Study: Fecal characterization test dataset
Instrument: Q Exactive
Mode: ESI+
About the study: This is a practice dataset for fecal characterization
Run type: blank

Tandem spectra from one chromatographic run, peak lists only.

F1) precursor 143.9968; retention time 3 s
56.9653 24
84.9598 999
97.0077 97
102.9703 201
120.0236 230
120.9809 102
122.0192 268

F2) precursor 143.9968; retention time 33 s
78.9972 21
84.9598 999
97.0076 109
102.9702 210
120.0236 264
120.9809 72
122.0192 319

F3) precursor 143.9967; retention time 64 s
56.9652 21
84.9598 999
97.0076 81
102.9702 211
120.0236 215
120.9808 81
121.9659 21
122.0192 280

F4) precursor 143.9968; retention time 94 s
56.9652 30
78.9971 23
84.9598 999
97.0077 96
102.9702 228
120.0236 246
120.9808 94
122.0192 341

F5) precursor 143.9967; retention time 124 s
56.9653 26
60.9581 26
78.9972 28
79.0181 26
84.9598 999
97.0075 150
102.9702 224
120.0236 371
120.9807 75
121.9659 35
122.0192 419

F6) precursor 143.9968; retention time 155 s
60.9581 67
78.9972 48
79.0180 65
84.9598 999
88.0232 73
97.0077 218
102.9703 212
120.0236 495
120.9809 86
121.9660 49
122.0193 553

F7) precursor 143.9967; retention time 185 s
60.9581 77
78.9972 49
79.0179 77
84.9598 999
88.0231 63
97.0077 222
102.0129 25
102.9702 236
120.0236 640
120.9807 114
121.0271 25
121.9665 92
122.0192 909

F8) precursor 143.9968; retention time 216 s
56.9652 57
60.9581 137
62.9294 22
70.0128 58
78.9972 66
79.0180 362
84.9598 875
88.0231 169
97.0077 293
102.0128 27
102.9702 191
120.0235 615
120.9810 94
121.9659 103
122.0192 999

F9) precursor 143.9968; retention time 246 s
56.9652 94
60.9581 150
70.0128 95
79.0181 715
84.9597 752
88.0232 433
97.0076 224
102.9702 170
120.0235 450
120.9806 89
121.9661 119
122.0192 999

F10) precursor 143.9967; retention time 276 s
56.9652 88
60.9581 180
70.0127 92
79.0180 859
84.9598 707
88.0232 458
97.0075 207
102.0915 23
102.9702 150
120.0236 315
120.9805 72
121.9664 205
122.0192 999

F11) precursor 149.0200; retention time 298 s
50.9248 25
65.0392 27
66.9467 24
67.0723 26
70.9310 26
74.8773 25
80.9480 29
114.0573 28
121.0283 230
149.0234 999

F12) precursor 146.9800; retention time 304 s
61.9522 32
64.9276 160
64.9550 146
67.0903 37
73.0642 32
97.0074 48
105.9531 55
123.9642 999
124.0145 298
130.0284 43
131.9271 40
134.8825 36
